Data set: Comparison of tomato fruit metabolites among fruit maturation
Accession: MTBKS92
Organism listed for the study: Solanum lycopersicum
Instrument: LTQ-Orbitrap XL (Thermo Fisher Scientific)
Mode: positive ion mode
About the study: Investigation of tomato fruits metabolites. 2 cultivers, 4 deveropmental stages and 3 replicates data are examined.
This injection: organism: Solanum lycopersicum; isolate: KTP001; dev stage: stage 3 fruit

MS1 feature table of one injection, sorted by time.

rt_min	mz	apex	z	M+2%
3.96	242.084	4.9e4	-	-
3.99	179.070	4.0e4	-	-
3.99	577.999	3.8e4	-	-
4.02	327.059	5.4e4	-	-
4.02	181.086	3.6e4	-	-
4.05	280.049	4.4e4	-	-
4.07	327.045	5.0e4	-	-
4.07	578.187	5.0e4	-	-
4.13	578.061	4.3e4	-	-
4.13	614.229	4.0e4	-	-
4.13	364.233	3.7e4	-	-
4.16	197.117	4.6e4	-	-
4.19	392.288	5.8e4	-	-
4.22	171.102	8.0e4	-	-
4.22	578.162	3.5e4	-	-
4.25	166.086	3.0e5	-	-
4.25	125.986	1.3e5	-	-
4.25	237.149	3.6e4	-	-
4.31	327.029	6.5e4	-	-
4.36	129.055	7.4e4	-	-
4.36	327.036	5.6e4	-	-
4.36	577.696	5.0e4	-	-
4.36	139.075	4.5e4	-	-
4.40	578.109	4.3e4	-	-
4.45	115.075	5.6e4	-	-
4.45	578.145	4.0e4	-	-
4.45	578.300	3.7e4	-	-
4.54	318.191	4.4e4	-	-
4.54	327.021	4.4e4	-	-
4.57	153.091	3.9e4	-	-
4.60	391.284	1.9e5	-	-
4.60	239.139	1.7e5	1	-
4.60	318.155	8.1e4	-	-
4.60	384.059	3.7e4	-	-
4.66	249.153	5.9e4	-	-
4.72	230.033	4.1e4	-	-
4.72	325.113	3.9e4	-	-
4.75	480.171	7.0e4	-	-
4.75	327.030	5.2e4	-	-
4.80	262.128	2.3e5	1	-
4.80	135.102	1.2e5	-	-
4.86	469.145	1.7e5	1	-
4.86	243.123	4.2e4	-	-
4.86	578.167	3.7e4	-	-
4.89	178.036	3.5e4	-	-
4.92	199.156	6.5e4	-	-
4.98	109.065	5.0e4	-	-
4.98	578.138	4.7e4	-	-
4.98	578.187	4.2e4	-	-
4.98	292.103	3.6e4	-	-
5.02	158.081	8.4e4	-	-
5.02	186.076	5.5e4	-	-
5.02	236.059	5.0e4	-	-
5.05	578.122	4.9e4	-	-
5.08	204.087	2.3e5	1	-
5.08	327.020	6.4e4	-	-
5.13	246.170	3.9e4	-	-
5.19	332.134	8.8e4	1	-
5.19	577.972	5.8e4	-	-
5.22	436.342	5.7e4	1	-
5.22	176.107	5.5e4	-	-
5.22	577.949	4.0e4	-	-
5.30	578.062	3.5e4	-	-
5.38	127.039	2.9e5	-	-
5.38	199.153	6.7e4	-	-
5.38	261.144	4.7e4	-	-
5.38	119.107	4.1e4	-	-
5.38	190.060	3.4e4	-	-
5.47	312.130	6.5e4	-	-
5.49	103.112	1.3e5	-	-
5.51	281.150	6.8e4	-	-
5.51	217.107	4.0e4	-	-
5.56	370.171	6.8e4	-	-
5.56	578.180	4.4e4	-	-
5.56	578.129	3.7e4	-	-
5.60	298.176	2.1e5	-	-
5.60	578.220	4.7e4	-	-
5.62	142.097	5.8e4	-	-
5.62	578.066	5.2e4	-	-
5.64	266.186	7.4e4	-	-
5.64	240.171	4.4e4	-	-
5.64	188.085	4.1e4	-	-
5.64	188.054	3.9e4	-	-
5.66	578.283	4.8e4	-	-
5.66	190.065	4.8e4	-	-
5.66	578.207	4.6e4	-	-
5.66	578.250	3.7e4	-	-
5.68	199.154	7.4e4	-	-
5.68	190.072	5.5e4	-	-
5.68	190.046	4.4e4	-	-
5.68	578.053	4.3e4	-	-
5.68	198.365	3.9e4	-	-
5.68	190.073	3.7e4	-	-
5.68	146.055	3.6e4	-	-
5.70	190.050	5.2e4	-	-
5.70	447.134	4.8e4	-	-
5.70	578.075	4.5e4	-	-
5.70	205.082	4.5e4	-	-
5.70	190.038	4.3e4	-	-
5.70	578.087	4.2e4	-	-
5.70	146.053	3.8e4	-	-
5.72	327.024	7.8e4	-	-
5.72	199.157	6.9e4	-	-
5.72	463.106	5.2e4	-	-
5.72	205.079	3.7e4	-	-
5.74	205.102	1.7e5	-	-
5.74	188.063	1.0e5	-	-
5.74	189.068	5.2e4	-	-
5.74	205.121	4.2e4	-	-
5.74	205.074	4.1e4	-	-
5.74	188.091	3.9e4	-	-
5.76	289.050	6.4e4	-	-
5.76	130.065	3.6e4	-	-
5.76	578.161	3.5e4	-	-
5.78	144.081	7.6e4	-	-
5.78	118.065	6.1e4	-	-
5.78	305.022	5.8e4	-	-
5.78	577.993	3.7e4	-	-
5.78	227.079	3.5e4	-	-
5.80	206.094	1.3e5	-	-
5.80	159.092	9.5e4	-	-
5.80	327.029	5.8e4	-	-
5.80	577.958	4.1e4	-	-
5.81	205.093	2.3e5	-	-
5.81	188.066	2.2e5	1	-
5.81	132.081	5.3e4	-	-
5.83	578.139	4.6e4	-	-
5.83	206.104	4.1e4	-	-
5.85	205.100	2.6e5	1	-
5.85	188.074	2.3e5	-	-
5.85	577.933	4.1e4	-	-
5.89	127.039	3.0e5	-	-
5.89	327.017	6.9e4	-	-
5.89	578.120	4.9e4	-	-
5.89	578.066	4.6e4	-	-
5.91	199.150	7.1e4	-	-
5.94	327.026	5.8e4	-	-
5.96	202.090	5.2e4	-	-
5.96	578.239	3.6e4	-	-
6.01	261.144	4.4e4	-	-
6.01	578.020	4.3e4	-	-
6.03	145.050	2.6e5	-	-
6.03	204.159	6.8e4	-	-
6.03	384.059	6.7e4	-	-
6.03	199.147	3.4e4	-	-
6.06	577.950	4.3e4	-	-
6.09	113.132	1.1e5	-	-
6.09	230.033	7.4e4	-	-
6.09	235.184	5.1e4	-	-
6.09	577.924	3.9e4	-	-
6.11	172.060	4.7e4	-	-
6.11	578.100	4.0e4	-	-
6.14	199.151	6.0e4	-	-
6.14	235.176	3.7e4	-	-
6.17	145.050	2.7e5	-	-
6.24	326.145	6.3e4	-	-
6.24	327.038	5.0e4	-	-
6.24	234.112	3.9e4	-	-
6.24	124.039	3.5e4	-	-
6.27	127.039	2.8e5	1	-
6.27	394.164	1.2e5	1	-
6.27	267.170	6.6e4	-	-
6.27	199.155	6.4e4	-	-
6.27	578.259	4.1e4	-	-
6.29	346.132	7.9e4	1	-
6.29	327.050	5.2e4	-	-
6.29	110.060	4.3e4	-	-
6.32	222.160	1.0e5	-	-
6.32	165.167	6.3e4	-	-
6.32	327.055	5.1e4	-	-
6.34	148.141	5.5e4	-	-
6.34	577.871	4.4e4	-	-
6.34	293.149	3.7e4	-	-
6.37	156.654	8.7e4	-	-
6.37	199.180	6.2e4	-	-
6.40	329.327	3.8e4	-	-
6.40	318.227	3.4e4	-	-
6.46	121.122	1.8e5	-	-
6.46	149.023	4.9e4	-	-
6.46	811.418	4.6e4	-	-
6.46	327.062	4.3e4	-	-
6.49	145.050	2.6e5	-	-
6.49	469.145	3.5e4	-	-
6.52	472.138	4.0e4	-	-
6.60	631.198	8.3e4	1	-
6.60	199.155	6.8e4	-	-
6.60	578.170	4.2e4	-	-
6.60	190.039	3.7e4	-	-
6.62	327.067	6.0e4	-	-
6.65	127.039	2.5e5	-	-
6.65	207.102	1.5e5	-	-
6.65	248.186	6.6e4	-	-
6.70	387.165	4.1e4	-	-
6.72	327.057	6.1e4	-	-
6.72	125.060	3.6e4	-	-
6.74	458.159	1.5e5	1	-
6.74	199.156	7.3e4	-	-
6.74	578.009	5.0e4	-	-
6.74	565.276	4.7e4	-	-
6.74	190.052	3.7e4	-	-
6.74	190.049	3.6e4	-	-
6.74	578.051	3.5e4	-	-
6.76	190.056	3.8e4	-	-
6.79	578.237	4.2e4	-	-
6.79	578.220	3.4e4	-	-
6.81	145.050	2.6e5	-	-
6.81	207.102	2.2e5	1	-
6.81	225.112	2.2e5	1	-
6.84	405.175	1.3e5	1	-
6.84	243.123	1.1e5	-	-
6.84	327.052	5.0e4	-	-
6.84	578.079	3.4e4	-	-
6.86	199.156	7.0e4	-	-
6.89	136.062	6.2e4	-	-
6.89	577.892	3.5e4	-	-
6.91	318.155	7.8e4	-	-
6.91	143.070	3.7e4	-	-
6.94	199.180	7.1e4	-	-
6.94	578.002	3.8e4	-	-
7.00	340.160	8.6e4	-	-
7.00	199.151	5.6e4	-	-
7.00	327.064	4.9e4	-	-
7.02	235.184	4.9e4	-	-
7.11	444.208	3.6e4	-	-
7.16	325.092	9.2e4	1	-
7.16	327.069	6.3e4	-	-
7.16	578.182	3.7e4	-	-
7.19	145.050	2.9e5	-	-
7.19	578.265	4.1e4	-	-
7.19	578.153	3.9e4	-	-
7.19	190.068	3.5e4	-	-
7.19	190.064	3.5e4	-	-
7.22	127.039	2.8e5	-	-
7.27	292.212	8.9e4	1	-
7.27	327.075	3.4e4	-	-
7.27	139.039	3.4e4	-	-
7.40	578.144	4.8e4	-	-
7.43	346.132	2.7e5	1	5
7.43	578.205	3.4e4	-	-
7.45	102.055	1.9e5	-	-
7.45	332.170	6.9e4	-	-
7.48	327.061	6.8e4	-	-
7.48	268.165	3.4e4	-	-
7.50	343.102	6.6e4	-	-
7.53	217.155	2.6e5	1	-
7.53	278.106	5.6e4	-	-
7.53	578.279	3.5e4	-	-
7.56	348.165	4.5e4	-	-
7.58	295.129	2.8e5	1	-
7.58	181.050	9.6e4	-	-
7.63	469.145	2.1e5	1	-
7.65	578.074	4.7e4	-	-
7.65	248.113	3.6e4	-	-
7.72	261.087	5.6e4	-	-
7.72	316.212	5.2e4	-	-
7.72	577.947	4.7e4	-	-
7.77	167.070	4.6e4	-	-
7.77	288.181	3.9e4	-	-
7.83	327.036	6.0e4	-	-
7.85	262.165	7.0e4	1	-
7.85	327.041	5.8e4	-	-
7.85	199.157	5.7e4	-	-
7.85	275.091	4.5e4	-	-
7.88	180.087	2.6e5	1	-
7.88	282.155	2.4e5	1	-
7.88	265.128	1.0e5	1	-
7.88	233.081	6.2e4	-	-
7.88	578.049	4.1e4	-	-
7.90	147.044	2.8e5	1	-
7.90	427.032	5.6e4	1	-
7.90	577.870	5.0e4	-	-
7.90	329.123	4.3e4	-	-
7.93	327.107	2.0e5	1	-
7.93	411.060	5.5e4	-	-
7.93	438.097	4.7e4	-	-
7.93	323.160	4.0e4	-	-
7.96	145.050	2.4e5	-	-
7.96	292.212	1.7e5	1	-
7.96	344.134	1.2e5	1	-
7.96	183.065	3.9e4	-	-
7.96	217.097	3.4e4	-	-
7.98	199.159	6.7e4	-	-
8.01	327.026	5.1e4	-	-
8.01	577.935	3.5e4	-	-
8.04	210.160	4.0e4	-	-
8.07	295.139	5.4e4	-	-
8.07	312.165	4.2e4	-	-
8.10	517.155	7.3e4	1	-
8.13	367.060	3.6e4	-	-
8.16	343.102	2.1e5	1	-
8.16	163.039	2.0e5	1	-
8.16	427.055	7.2e4	1	-
8.16	360.129	6.8e4	-	-
8.16	578.223	5.0e4	-	-
8.19	194.081	1.6e5	-	-
8.19	397.022	4.7e4	-	-
8.22	266.162	2.9e5	2	-
8.22	531.318	7.7e4	1	-
8.22	578.492	4.2e4	-	-
8.22	578.446	4.1e4	-	-
8.25	464.176	4.7e4	-	-
8.28	190.090	4.7e4	-	-
8.34	325.092	1.2e5	1	-
8.37	362.145	2.6e5	1	-
8.37	578.285	3.6e4	-	-
8.40	325.113	5.3e4	-	-
8.40	235.176	4.8e4	-	-
8.40	503.146	4.3e4	-	-
8.40	235.185	4.2e4	-	-
8.40	235.186	4.2e4	-	-
8.40	274.165	4.0e4	-	-
8.43	163.097	1.2e5	-	-
8.43	578.189	4.3e4	-	-
8.43	117.091	3.6e4	-	-
8.43	253.107	3.5e4	-	-
8.43	578.305	3.5e4	-	-
8.46	342.176	1.4e5	1	-
8.46	325.149	1.1e5	-	-
8.46	271.118	6.9e4	-	-
8.46	312.192	4.7e4	-	-
8.49	207.102	2.6e5	1	-
8.49	405.175	2.2e5	1	-
8.49	387.165	1.8e5	1	-
8.49	422.202	9.6e4	1	-
8.52	261.087	9.6e4	1	-
8.52	188.071	5.6e4	-	-
8.52	450.233	4.9e4	-	-
8.58	217.097	5.3e4	-	-
8.58	326.181	3.7e4	-	-
8.61	179.070	4.7e4	-	-
8.61	612.250	4.6e4	1	-
8.61	475.192	4.3e4	-	-
8.63	223.133	3.8e4	-	-
8.66	327.032	4.4e4	-	-
8.69	335.134	1.3e5	-	-
8.69	467.189	3.6e4	-	-
8.71	460.265	1.3e5	1	-
8.71	370.171	3.5e4	-	-
8.74	247.133	6.5e4	-	-
8.77	274.201	1.1e5	1	-
8.77	199.158	6.1e4	-	-
8.77	306.118	5.5e4	-	-
8.77	577.811	3.9e4	3	-
8.77	788.334	3.6e4	-	-
8.80	182.081	6.1e4	-	-
8.80	364.233	4.6e4	-	-
8.80	578.051	4.5e4	-	-
8.82	309.097	1.1e5	1	-
8.82	381.027	5.9e4	-	-
8.85	147.044	2.4e5	1	-
8.85	372.165	5.1e4	-	-
8.85	349.089	4.9e4	-	-
8.85	327.107	4.0e4	-	-
8.85	183.031	3.8e4	-	-
8.88	245.138	5.3e4	-	-
8.88	424.218	5.0e4	-	-
8.90	298.212	2.6e5	1	-
8.90	578.107	4.1e4	-	-
8.92	231.113	1.7e5	1	-
8.92	163.075	9.2e4	-	-
8.92	360.129	5.8e4	-	-
8.92	360.165	4.7e4	-	-
8.92	131.049	3.9e4	-	-
8.95	577.925	3.8e4	-	-
8.97	811.418	5.3e4	-	-
8.97	578.376	3.4e4	-	-
9.00	223.133	6.3e4	-	-
9.00	193.122	5.6e4	-	-
9.00	293.143	5.1e4	-	-
9.00	293.157	3.9e4	-	-
9.02	199.160	6.8e4	-	-
9.02	578.212	4.6e4	-	-
9.02	578.290	3.7e4	-	-
9.02	155.070	3.6e4	-	-
9.02	420.223	3.4e4	-	-
9.05	352.160	1.2e5	-	-
9.05	403.196	1.1e5	1	-
9.05	173.081	8.8e4	-	-
9.05	244.118	4.9e4	-	-
9.05	578.219	4.8e4	-	-
9.05	230.117	4.5e4	-	-
9.05	578.178	4.2e4	-	-
9.05	241.143	4.2e4	-	-
9.05	585.292	3.7e4	-	-
9.05	190.048	3.6e4	-	-
9.08	190.062	3.8e4	-	-
9.08	190.064	3.6e4	-	-
9.10	145.050	2.4e5	-	-
9.10	199.180	7.6e4	-	-
9.10	327.020	6.1e4	-	-
9.13	167.070	4.0e4	-	-
9.16	325.113	2.2e5	1	-
9.16	362.181	9.2e4	1	-
9.16	327.014	5.3e4	-	-
9.19	285.097	1.3e5	-	-
9.19	183.102	8.9e4	-	-
9.19	271.118	6.3e4	-	-
9.19	279.159	4.0e4	-	-
9.22	598.234	1.6e5	1	-
9.22	302.123	9.2e4	1	-
